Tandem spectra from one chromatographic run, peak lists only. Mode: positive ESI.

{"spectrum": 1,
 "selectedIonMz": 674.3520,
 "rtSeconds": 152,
 "mz_values": [70.0316,147.0529,227.0862,233.1124,244.1138,245.1168,261.1092,268.1517,407.1857,504.2416,505.2445],
 "intensity_values": [33,126,42,145,999,134,76,46,47,167,55]}

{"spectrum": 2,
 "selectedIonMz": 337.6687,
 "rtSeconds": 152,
 "mz_values": [70.0317,72.0474,84.0131,115.0597,130.0244,136.0507,143.0938,144.0974,147.0528,148.0559,171.0911,227.0858,233.1122,234.1156,244.1136,245.1163,261.1088],
 "intensity_values": [260,146,42,38,287,229,681,66,577,37,98,221,478,79,999,116,154]}

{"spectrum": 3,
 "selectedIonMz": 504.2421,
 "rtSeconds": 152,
 "mz_values": [70.0315,86.0293,86.0645,115.0590,120.0541,127.0605,129.0765,130.0244,136.0514,143.0578,143.0939,147.0524,155.0586,159.0695,171.0552,187.0667,189.0689,226.1020,227.0861,233.1118,244.1137,245.1159],
 "intensity_values": [203,72,90,96,89,118,224,153,75,106,90,480,138,65,130,142,64,66,119,100,999,171]}

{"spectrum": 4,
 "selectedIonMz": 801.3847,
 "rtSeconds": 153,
 "mz_values": [127.0606,129.0763,155.0587,171.0552,181.0773,189.0667,244.1139,245.0797,336.1474,356.1176,358.1710,369.2041,433.2057,434.2089,549.2634,613.2662,662.3494,726.3510,727.3532,737.3854,738.3862,801.3840],
 "intensity_values": [74,125,119,135,81,92,176,410,67,73,117,200,728,182,86,107,69,127,80,175,74,999]}

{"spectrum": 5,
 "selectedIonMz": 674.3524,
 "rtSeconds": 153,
 "mz_values": [70.0317,147.0531,227.0865,233.1125,244.1140,245.1169,261.1094,268.1517,407.1856,504.2415,505.2444],
 "intensity_values": [33,131,42,144,999,133,79,48,46,161,47]}

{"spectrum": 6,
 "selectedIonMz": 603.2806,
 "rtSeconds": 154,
 "mz_values": [70.0316,86.0655,127.0608,129.0769,130.0243,143.0579,147.0529,148.0556,155.0587,171.0551,183.1292,184.1327,211.1263,212.1291,219.0623,247.0596,260.1464,261.1497,344.1181,345.1202,357.2042,358.2074],
 "intensity_values": [133,50,36,55,155,40,529,36,46,278,999,140,452,86,283,241,274,38,200,48,696,176]}

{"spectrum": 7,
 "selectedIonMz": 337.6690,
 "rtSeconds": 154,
 "mz_values": [70.0317,72.0475,84.0130,84.0492,110.0435,115.0600,129.0761,130.0243,136.0507,143.0942,144.0972,147.0527,148.0574,171.0911,226.1016,227.0857,228.0904,233.1122,234.1154,244.1133,245.1165,261.1090],
 "intensity_values": [288,182,77,36,55,48,99,352,264,775,74,607,43,111,32,251,35,493,76,999,125,157]}

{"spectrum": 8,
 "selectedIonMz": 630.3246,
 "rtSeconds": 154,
 "mz_values": [70.0316,129.0769,147.0529,155.0593,169.1127,171.0549,183.1292,197.1095,211.1262,217.1016,227.0863,240.1193,244.1139,245.1162,312.1810,318.1541,369.1838,387.1948,391.1907,411.2534,627.3710,630.3231],
 "intensity_values": [77,118,187,69,72,82,73,125,88,190,70,68,999,148,125,88,79,70,87,140,86,210]}

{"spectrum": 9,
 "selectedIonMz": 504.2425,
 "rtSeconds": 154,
 "mz_values": [70.0317,72.0476,84.0498,86.0285,86.0655,110.0431,115.0594,120.0543,127.0614,129.0765,136.0510,143.0571,143.0933,147.0529,155.0586,169.1118,171.0552,186.1052,189.0679,226.1035,240.1194,244.1145],
 "intensity_values": [439,137,250,337,366,255,340,256,431,999,182,266,246,341,490,153,574,130,270,214,163,481]}

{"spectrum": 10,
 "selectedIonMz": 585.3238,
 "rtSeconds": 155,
 "mz_values": [70.0317,101.0419,115.0595,148.0369,169.1124,171.0556,197.1097,198.1058,214.1380,226.1022,227.1050,242.1347,307.1651,325.1765,339.1931,371.1843,389.1961,438.2657,469.2255,486.2519,487.2549,585.3231],
 "intensity_values": [153,148,143,178,221,73,312,246,127,999,153,89,92,257,267,168,76,122,130,498,152,367]}

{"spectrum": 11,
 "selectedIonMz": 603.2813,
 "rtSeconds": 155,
 "mz_values": [70.0314,86.0288,86.0658,115.0590,120.0542,127.0612,129.0773,130.0244,147.0530,155.0585,171.0552,183.1291,184.1320,189.0682,211.1260,212.1285,219.0623,247.0601,260.1462,344.1180,357.2045,358.2080],
 "intensity_values": [174,80,75,67,69,81,137,156,566,99,347,999,132,67,415,80,271,230,245,152,594,145]}

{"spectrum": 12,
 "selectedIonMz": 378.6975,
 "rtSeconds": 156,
 "mz_values": [70.0317,84.0496,86.0655,110.0434,120.0544,127.0605,129.0769,155.0587,166.0397,176.0974,209.0739,223.1385,224.1575,226.1017,234.1075,235.1045,244.1132,251.1353,263.1247,264.1278,336.1576,339.1929],
 "intensity_values": [298,303,105,855,284,270,870,296,456,132,226,215,130,199,308,169,138,454,999,173,104,131]}

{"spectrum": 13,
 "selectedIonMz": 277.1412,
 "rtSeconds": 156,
 "mz_values": [70.0321,84.0492,86.0655,91.0242,107.0207,108.0233,110.0435,114.0646,119.0222,120.0549,121.0387,126.0654,129.0773,135.0432,136.0512,137.0544,148.0528,171.0905,183.1286,204.1201,211.1272,232.1171],
 "intensity_values": [64,73,46,161,554,49,56,50,181,123,70,43,65,48,999,66,81,150,36,176,37,34]}

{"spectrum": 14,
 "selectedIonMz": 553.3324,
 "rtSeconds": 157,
 "mz_values": [70.0317,130.0245,147.0528,169.1122,183.1291,211.1263,212.1293,227.0860,244.1138,245.1162,310.2012,343.1880,553.3319],
 "intensity_values": [53,39,209,36,160,251,38,67,999,150,43,33,103]}

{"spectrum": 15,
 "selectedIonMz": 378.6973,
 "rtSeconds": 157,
 "mz_values": [70.0317,84.0496,110.0436,120.0542,129.0767,166.0395,176.0976,178.1132,209.0743,221.1221,223.1384,224.1591,226.1019,234.1078,235.1039,244.1134,251.1352,263.1248,264.1278,339.1924,351.2407,364.1646],
 "intensity_values": [223,277,831,191,800,421,97,91,117,97,177,90,175,226,145,151,379,999,186,113,86,121]}

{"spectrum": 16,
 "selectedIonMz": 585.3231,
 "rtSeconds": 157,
 "mz_values": [70.0318,86.0657,101.0418,115.0591,127.0607,129.0767,148.0377,155.0583,169.1123,171.0554,189.0671,197.1096,198.1055,214.1377,226.1020,227.1024,325.1759,339.1935,371.1841,486.2519,487.2538,585.3210],
 "intensity_values": [274,165,146,200,156,265,197,233,270,377,160,405,239,168,999,171,261,275,178,448,164,325]}

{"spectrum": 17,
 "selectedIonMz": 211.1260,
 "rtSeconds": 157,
 "mz_values": [70.0316,86.0653,98.0307,114.0641,127.0610,137.0457,138.1031,153.0429,154.0507,155.0564,155.1312,183.1288,194.0976,211.1257],
 "intensity_values": [302,217,231,123,52,46,498,149,999,84,187,293,50,408]}

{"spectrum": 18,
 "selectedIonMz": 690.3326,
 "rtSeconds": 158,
 "mz_values": [70.0316,120.0543,127.0611,129.0767,143.0578,155.0583,171.0554,187.0878,189.0676,217.0644,226.1022,229.1023,230.0977,242.0979,244.1142,246.1293,294.1343,316.1392,344.1376,357.1674,445.1875,690.3314],
 "intensity_values": [291,374,394,400,244,499,619,305,547,999,251,507,362,202,274,256,262,478,240,243,333,246]}

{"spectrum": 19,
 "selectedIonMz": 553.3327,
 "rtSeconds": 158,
 "mz_values": [70.0318,130.0246,147.0530,169.1123,183.1293,197.1096,211.1264,212.1294,227.0863,244.1139,245.1165,310.2013,343.1881,553.3319],
 "intensity_values": [65,48,243,46,178,30,270,41,72,999,150,37,31,84]}

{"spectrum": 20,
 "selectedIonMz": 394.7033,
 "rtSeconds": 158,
 "mz_values": [84.0131,86.0654,102.0261,112.0595,130.0247,132.0767,157.0857,197.1095,199.0892,227.0867,241.0663,241.1140,242.1169,243.1186,258.1417,269.1109,286.1385,287.1410,354.2039,371.2320,372.2350,382.2007],
 "intensity_values": [405,571,481,214,137,698,205,475,152,210,96,857,121,466,363,449,999,140,142,941,186,131]}

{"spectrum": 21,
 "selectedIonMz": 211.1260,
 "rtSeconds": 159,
 "mz_values": [70.0317,86.0655,98.0306,111.9995,114.0642,126.0529,127.0608,137.0464,138.1032,153.0433,154.0506,155.0561,155.1319,166.0996,183.1285,194.0993,211.1263],
 "intensity_values": [345,244,240,34,144,34,45,57,506,138,999,74,159,36,258,49,404]}

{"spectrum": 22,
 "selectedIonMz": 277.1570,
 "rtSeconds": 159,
 "mz_values": [70.0314,84.0129,86.0657,120.0541,121.0573,130.0240,131.0240,147.0534,166.0644,169.1121,183.1288,186.0714,211.1262,227.0856,231.0969,244.1135],
 "intensity_values": [146,173,77,999,85,117,32,61,279,92,157,67,162,36,72,61]}

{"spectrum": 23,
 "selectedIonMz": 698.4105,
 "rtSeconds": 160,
 "mz_values": [70.0316,171.0918,183.1293,199.0892,211.1266,212.1299,215.1216,217.1011,218.1040,226.1023,268.1523,294.1691,312.1809,313.1838,318.1553,383.2213,482.2929,483.2962,486.2520,510.2893,528.2997,529.3023],
 "intensity_values": [81,110,453,104,550,72,91,691,73,105,244,231,999,184,436,173,235,70,98,72,465,157]}

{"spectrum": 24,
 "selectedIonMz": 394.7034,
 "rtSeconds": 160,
 "mz_values": [70.0320,84.0130,86.0653,102.0261,112.0595,130.0244,132.0767,157.0856,197.1093,199.0894,227.0860,241.1139,242.1174,243.1184,258.1423,269.1115,286.1390,287.1406,354.2055,371.2324,372.2342,382.2015],
 "intensity_values": [144,484,625,516,225,141,699,204,503,167,226,963,143,494,340,492,999,159,132,964,219,133]}

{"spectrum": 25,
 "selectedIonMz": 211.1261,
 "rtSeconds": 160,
 "mz_values": [70.0318,72.0114,86.0655,98.0308,110.0324,114.0638,126.0536,127.0616,137.0460,138.1032,139.1087,153.0424,154.0508,155.0562,155.1323,166.1011,183.1292,194.0982,211.1261],
 "intensity_values": [575,88,202,326,44,343,43,60,46,664,39,126,999,71,173,117,337,87,652]}

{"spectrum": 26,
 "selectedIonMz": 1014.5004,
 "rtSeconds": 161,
 "mz_values": [245.0807,358.1726,415.1947,514.2655,549.2638,582.3240,613.2671,646.3235,647.3273,662.3510,698.3566,726.3517,727.3546,783.3708,818.4443,882.4443,883.4472,950.5018,951.5007,997.4745,998.4780,1014.4984],
 "intensity_values": [52,43,22,38,37,50,56,140,47,30,34,87,35,26,23,79,36,112,51,59,29,999]}

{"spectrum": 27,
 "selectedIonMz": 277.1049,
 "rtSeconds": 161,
 "mz_values": [70.0323,84.0133,103.0257,107.0219,120.0543,121.0579,131.0242,166.0644,186.0721],
 "intensity_values": [36,149,83,47,999,76,33,107,50]}

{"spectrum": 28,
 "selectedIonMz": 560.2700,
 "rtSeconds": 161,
 "mz_values": [70.0316,120.0542,141.0782,169.0758,170.0791,190.1032,199.1254,217.1160,244.1141,245.0982,246.1014,298.1426,316.1543,341.1725,392.1742,560.2691],
 "intensity_values": [110,158,273,397,45,55,31,86,35,999,151,48,76,33,87,70]}

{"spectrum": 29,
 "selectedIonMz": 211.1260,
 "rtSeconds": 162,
 "mz_values": [70.0316,72.0111,86.0656,98.0309,110.0313,111.9993,114.0639,126.0534,127.0602,138.1035,139.1057,140.0245,153.0428,154.0509,155.0567,155.1313,166.1014,167.0392,183.1288,185.0503,194.0992,211.1258],
 "intensity_values": [999,174,113,304,90,68,703,40,80,990,46,43,94,869,44,115,203,142,334,105,107,994]}

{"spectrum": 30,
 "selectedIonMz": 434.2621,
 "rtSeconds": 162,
 "mz_values": [70.0317,84.0495,129.0769,130.0242,147.0530,169.1123,183.1288,197.1098,198.1060,216.1170,227.0856,244.1140,245.1172,256.1510,270.1680,297.1797,310.2019,315.1911,353.2092,369.2416,412.2492,428.2808],
 "intensity_values": [122,52,201,142,434,108,52,59,52,162,127,999,144,69,57,107,51,127,104,119,82,148]}

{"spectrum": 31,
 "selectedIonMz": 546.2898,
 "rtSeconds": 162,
 "mz_values": [70.0318,86.0655,110.0439,116.0435,120.0544,127.0608,129.0770,136.0509,143.0943,155.0586,171.0550,171.0921,233.1126,234.1157,261.1093,262.1121,268.1525,279.1212,280.1234,376.1785,377.1815],
 "intensity_values": [119,34,36,115,32,32,53,140,106,41,48,59,999,182,458,93,56,159,33,157,35]}

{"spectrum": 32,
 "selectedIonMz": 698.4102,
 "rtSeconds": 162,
 "mz_values": [70.0316,86.0290,86.0654,115.0593,120.0544,127.0611,129.0774,143.0572,155.0588,171.0555,183.1291,189.0675,211.1268,217.1013,226.1015,244.1135,268.1524,312.1803,318.1553,339.1929,486.2502,528.2987],
 "intensity_values": [422,282,233,270,330,435,454,322,699,646,530,458,593,652,937,360,289,999,413,244,775,397]}

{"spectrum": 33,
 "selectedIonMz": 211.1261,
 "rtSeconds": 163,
 "mz_values": [70.0316,72.0113,86.0652,96.0517,98.0304,110.0326,114.0641,126.0543,127.0611,137.0462,138.1032,139.1065,153.0426,154.0507,155.1319,166.0993,167.0379,167.1320,183.1288,194.0983,209.1104,211.1262],
 "intensity_values": [692,161,87,41,399,68,501,33,119,40,821,43,88,632,104,78,50,52,348,132,61,999]}

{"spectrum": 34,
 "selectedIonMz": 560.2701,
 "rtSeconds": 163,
 "mz_values": [70.0318,86.0656,120.0543,129.0766,141.0782,155.0590,169.0758,170.0791,171.0555,171.1284,183.1292,190.1036,199.1254,217.1158,244.1140,245.0982,246.1016,298.1442,316.1549,341.1710,392.1741,560.2689],
 "intensity_values": [116,38,184,61,291,40,402,46,52,44,40,94,55,74,61,999,136,43,67,60,74,76]}

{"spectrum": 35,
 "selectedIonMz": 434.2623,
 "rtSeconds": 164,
 "mz_values": [70.0315,84.0497,86.0657,120.0542,129.0769,130.0250,147.0528,169.0755,169.1124,216.1171,227.0859,244.1140,245.1165,247.0957,248.0994,297.1802,302.1377,315.1918,353.2077,369.2408,412.2475,428.2812],
 "intensity_values": [236,140,101,121,693,137,432,130,86,149,138,999,146,350,103,112,332,109,86,122,88,123]}

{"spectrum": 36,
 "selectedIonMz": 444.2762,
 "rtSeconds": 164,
 "mz_values": [70.0316,84.0128,84.0490,86.0653,89.0400,110.0422,120.0545,127.0605,129.0405,129.0763,132.0764,155.0590,166.0281,172.0863,183.0565,184.0594,196.1241,197.1096,200.0843,201.0871,214.1386,245.1706],
 "intensity_values": [63,62,53,221,252,75,71,89,51,96,83,191,341,136,599,66,69,153,999,119,80,145]}

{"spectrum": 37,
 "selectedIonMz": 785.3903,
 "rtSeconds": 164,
 "mz_values": [70.0318,86.0292,86.0655,115.0600,120.0544,127.0609,129.0767,143.0577,155.0594,171.0558,187.0520,189.0678,226.1013,229.0835,244.1146,268.1152,286.1283,414.1921,416.2070,417.2112,710.3536,785.3937],
 "intensity_values": [433,318,241,299,295,665,564,268,813,999,287,897,601,427,417,419,397,246,458,547,299,731]}

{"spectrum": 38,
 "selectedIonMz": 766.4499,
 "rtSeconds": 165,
 "mz_values": [84.0496,129.0769,155.0587,169.1123,197.1097,240.1190,268.1524,325.2126,351.1581,368.1851,399.2528,400.2558,439.2249,465.2417,536.3149,564.3129,565.3164,568.3079,635.3515,636.3542,764.4337,766.4487],
 "intensity_values": [70,568,94,280,292,77,204,65,65,88,372,85,77,122,113,260,98,67,171,77,209,999]}

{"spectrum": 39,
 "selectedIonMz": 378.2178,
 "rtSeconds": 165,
 "mz_values": [70.0315,84.0498,120.0544,121.0581,127.0613,129.0768,130.0608,147.0894,155.0589,156.0597,183.1292,217.1165,226.1380,240.1551,244.1505,245.1541,252.1198,302.1394,304.6794,305.1819,337.2138,365.2090],
 "intensity_values": [291,99,944,79,214,237,108,260,681,73,408,176,161,138,999,162,167,75,183,70,351,171]}

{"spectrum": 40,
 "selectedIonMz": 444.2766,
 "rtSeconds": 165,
 "mz_values": [70.0314,84.0498,86.0284,86.0656,89.0403,110.0433,120.0545,127.0603,129.0766,132.0772,136.0509,143.0938,155.0596,166.0281,171.0552,172.0880,183.0565,183.1291,197.1080,199.1248,200.0839,245.1707],
 "intensity_values": [360,230,168,486,372,360,390,283,435,184,204,165,309,434,179,194,560,155,253,151,999,159]}

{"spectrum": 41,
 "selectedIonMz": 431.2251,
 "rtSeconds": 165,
 "mz_values": [70.0317,84.0133,84.0492,86.0652,110.0436,120.0544,129.0768,140.0825,141.0782,166.0396,169.0756,176.0976,181.0406,207.1317,217.1162,226.1019,234.1084,235.1034,244.1139,251.1350,263.1250,264.1277],
 "intensity_values": [383,120,304,176,999,274,979,97,182,132,151,365,129,136,127,265,105,112,113,129,741,94]}

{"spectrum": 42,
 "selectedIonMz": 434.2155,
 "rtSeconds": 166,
 "mz_values": [70.0316,84.0493,110.0436,120.0542,129.0769,166.0397,166.0647,176.0981,207.1316,217.1164,223.1385,226.1020,234.1081,235.1036,244.1137,251.1354,263.1249,264.1280,289.1452,337.1406,355.1512,434.2150],
 "intensity_values": [235,140,544,165,588,100,77,144,87,70,67,136,63,79,78,133,999,194,83,89,100,124]}

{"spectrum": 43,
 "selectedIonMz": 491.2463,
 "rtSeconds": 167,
 "mz_values": [70.0316,72.0476,86.0654,102.0263,120.0541,129.0764,136.0510,166.0643,169.1115,181.0769,183.1294,197.1094,201.1051,202.1084,209.0741,211.1262,217.1169,229.1024,233.1126,263.1248,264.1286,279.1214],
 "intensity_values": [246,58,77,56,96,73,73,98,48,81,156,45,194,35,47,119,52,65,57,999,196,67]}

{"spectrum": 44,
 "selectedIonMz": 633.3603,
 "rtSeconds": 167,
 "mz_values": [70.0315,86.0651,120.0542,129.0764,130.0247,136.0509,147.0532,155.0587,169.1122,171.0554,183.1293,189.0681,197.1099,211.1264,240.1194,245.0984,249.1450,260.1468,268.1527,357.2044,358.2074,399.2535],
 "intensity_values": [183,196,119,174,153,209,636,136,211,186,999,124,217,588,116,161,207,301,115,837,189,142]}

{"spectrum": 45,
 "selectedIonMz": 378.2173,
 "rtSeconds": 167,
 "mz_values": [70.0314,84.0492,103.0266,110.0434,120.0541,121.0578,127.0612,129.0765,130.0612,136.0506,147.0892,155.0586,181.1130,183.1290,226.1377,240.1546,244.1504,245.1547,252.1199,304.6798,337.2140,365.2098],
 "intensity_values": [196,174,73,86,999,90,139,352,86,89,188,493,67,309,200,113,757,99,137,120,313,124]}

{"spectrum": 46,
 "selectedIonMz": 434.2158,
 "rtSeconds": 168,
 "mz_values": [70.0317,84.0495,110.0436,120.0542,129.0768,166.0394,176.0978,207.1314,217.1164,221.1227,223.1385,226.1024,234.1081,235.1034,244.1143,251.1358,263.1252,264.1278,337.1409,351.2411,355.1526,434.2160],
 "intensity_values": [218,145,543,166,563,133,135,102,77,82,79,126,80,85,83,157,999,177,88,86,137,125]}

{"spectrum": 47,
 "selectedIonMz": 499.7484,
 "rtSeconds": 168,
 "mz_values": [70.0314,72.0477,86.0655,87.0246,120.0545,129.0769,133.0359,153.0795,157.0746,183.1291,189.0668,201.0873,222.1069,229.0845,232.1136,240.1187,297.1432,342.1746,351.1575,369.1692,426.1935,466.2252],
 "intensity_values": [98,98,157,92,169,475,999,133,117,84,92,257,87,327,95,269,94,116,130,259,104,123]}

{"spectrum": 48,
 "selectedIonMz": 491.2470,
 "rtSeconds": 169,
 "mz_values": [70.0316,84.0494,86.0656,116.0434,120.0542,129.0767,136.0510,169.1119,183.1289,197.1092,211.1265,217.1161,226.1386,227.0861,229.1385,233.1125,244.1142,245.1130,261.1091,263.1248,279.1203,341.1715],
 "intensity_values": [658,228,179,709,360,438,755,382,565,206,480,313,217,275,138,623,127,999,345,332,189,168]}

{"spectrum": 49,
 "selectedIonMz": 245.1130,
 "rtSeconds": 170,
 "mz_values": [70.0317,98.0303,103.0255,111.9995,120.0542,125.0441,126.0527,137.0459,148.0518,153.0436,154.0507,155.0542,172.0914,217.1170,245.1133],
 "intensity_values": [149,70,74,40,545,38,40,37,43,118,999,52,166,59,62]}

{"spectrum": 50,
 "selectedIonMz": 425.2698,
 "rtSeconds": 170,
 "mz_values": [70.0315,86.0650,98.0306,116.0435,120.0542,126.0295,129.0769,155.0589,169.1122,170.1156,183.1291,184.1326,197.1096,198.1131,211.1262,212.1290,215.1215,217.1160,244.1502,310.2007,312.1806,337.2144],
 "intensity_values": [340,134,64,290,87,65,58,157,928,118,794,116,482,58,999,133,239,88,88,151,74,75]}

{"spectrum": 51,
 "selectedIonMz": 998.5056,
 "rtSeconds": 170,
 "mz_values": [129.0774,171.0546,189.0670,229.0851,314.1611,342.1760,402.2261,466.2275,474.2038,498.2716,521.2717,597.2714,630.3272,631.3337,682.3593,684.3452,710.3560,711.3620,866.4461,867.4504,981.4763,998.5046],
 "intensity_values": [46,46,75,59,81,66,45,44,74,48,55,110,154,44,67,125,234,84,140,53,62,999]}

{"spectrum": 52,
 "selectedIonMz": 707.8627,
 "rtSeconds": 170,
 "mz_values": [70.0319,120.0540,127.0605,129.0765,143.0938,147.0530,155.0590,171.0559,171.0908,189.0671,233.1121,261.1092,268.1530,279.1205,336.1442,357.2036,492.7463,493.2433,496.3089,622.8088,623.3074,623.8080],
 "intensity_values": [252,250,223,269,531,300,310,401,254,326,999,595,246,725,323,234,260,223,252,606,617,290]}

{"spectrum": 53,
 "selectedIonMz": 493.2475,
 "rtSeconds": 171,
 "mz_values": [70.0319,84.0490,86.0652,116.0439,120.0544,129.0768,136.0506,159.0691,169.1118,171.0555,183.1291,197.1091,217.1157,226.1395,227.0855,229.1382,230.1422,235.1282,244.1141,245.1133,246.1173,263.1239],
 "intensity_values": [162,82,104,327,122,181,268,66,179,91,90,73,81,108,143,999,107,118,66,120,71,82]}

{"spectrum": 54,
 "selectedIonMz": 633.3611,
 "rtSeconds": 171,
 "mz_values": [70.0316,86.0655,101.0419,182.0611,183.1292,184.1326,211.1265,212.1296,242.1344,247.0929,292.1172,293.1023,294.1049,310.1284,311.1318,324.2175,339.1932,340.1950,452.2821,520.2736,521.2769,633.3604],
 "intensity_values": [134,204,112,145,976,128,999,145,227,191,759,675,120,500,100,152,565,140,224,444,158,683]}

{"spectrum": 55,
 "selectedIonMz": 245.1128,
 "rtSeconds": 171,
 "mz_values": [70.0315,98.0293,103.0251,105.0397,111.9988,120.0542,121.0565,125.0452,131.0224,148.0525,153.0435,154.0509,155.0513,172.0919,217.1164,245.1132],
 "intensity_values": [126,65,114,32,51,564,58,49,62,44,133,999,61,171,91,85]}

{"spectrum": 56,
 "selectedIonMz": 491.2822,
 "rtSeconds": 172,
 "mz_values": [70.0316,116.0436,129.0767,136.0511,137.0542,183.1291,229.1384,230.1415,235.1283],
 "intensity_values": [138,36,30,467,53,35,999,182,158]}

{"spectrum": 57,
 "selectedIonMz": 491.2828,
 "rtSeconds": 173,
 "mz_values": [70.0316,116.0436,120.0543,129.0768,136.0511,137.0544,147.0529,183.1288,227.0864,229.1384,230.1417,235.1283,236.1314,244.1140],
 "intensity_values": [176,31,30,56,529,55,51,47,30,999,177,154,33,75]}

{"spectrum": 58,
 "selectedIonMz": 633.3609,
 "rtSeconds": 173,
 "mz_values": [70.0318,86.0655,129.0770,155.0591,171.0550,182.0622,183.1293,189.0669,211.1267,212.1290,242.1351,247.0920,292.1174,293.1027,294.1041,310.1284,324.2186,339.1927,452.2821,520.2729,521.2768,633.3606],
 "intensity_values": [247,356,180,176,227,151,987,273,999,178,229,192,691,590,130,547,142,567,210,415,167,556]}

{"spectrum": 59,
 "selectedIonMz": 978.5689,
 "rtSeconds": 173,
 "mz_values": [129.0764,189.0665,244.1144,245.1169,327.1570,408.2176,426.2288,440.2456,441.2475,511.3212,523.2859,539.3167,540.3191,553.3336,593.3635,622.3564,636.3739,707.4482,735.4422,736.4457,737.4460,978.5682],
 "intensity_values": [28,21,385,43,24,33,93,221,50,48,47,146,44,46,19,50,35,54,300,115,33,999]}

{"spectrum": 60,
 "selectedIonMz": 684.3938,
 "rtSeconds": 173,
 "mz_values": [70.0321,86.0297,86.0657,115.0593,120.0545,127.0612,129.0772,143.0580,143.0936,155.0584,171.0550,189.0676,213.0689,215.1220,226.1021,230.0972,231.1010,243.1189,244.1181,245.1098,356.2091,357.2107],
 "intensity_values": [204,138,277,158,168,198,285,204,142,263,384,259,121,214,171,940,147,999,234,106,502,126]}

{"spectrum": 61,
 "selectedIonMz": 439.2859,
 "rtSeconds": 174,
 "mz_values": [70.0316,86.0651,98.0307,126.0291,183.1291,195.0938,211.1262,229.1384,230.1414,326.1970,327.1997],
 "intensity_values": [154,85,80,82,221,45,139,999,159,683,142]}

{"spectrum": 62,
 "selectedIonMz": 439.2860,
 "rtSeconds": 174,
 "mz_values": [70.0317,86.0655,98.0310,126.0292,169.1123,183.1290,195.0939,211.1264,229.1385,230.1415,326.1970,327.2002],
 "intensity_values": [206,96,90,92,35,213,48,131,999,154,648,136]}

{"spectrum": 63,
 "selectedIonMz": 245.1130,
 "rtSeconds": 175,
 "mz_values": [70.0318,98.0307,103.0257,111.9993,120.0543,121.0574,126.0527,131.0247,137.0468,153.0430,154.0508,155.0541,172.0909,217.1157,245.1129],
 "intensity_values": [151,227,85,33,911,60,32,32,32,131,999,50,178,72,71]}

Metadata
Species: Staphylococcus sp.
Acquired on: impact HD
Sample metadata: medium: TSB; extract: SPE HLB, 100% MeOH elution; material: culture extract of skin isolate; setting: human skin isolate
Study: Human Skin Microbiome Isolates
Tags: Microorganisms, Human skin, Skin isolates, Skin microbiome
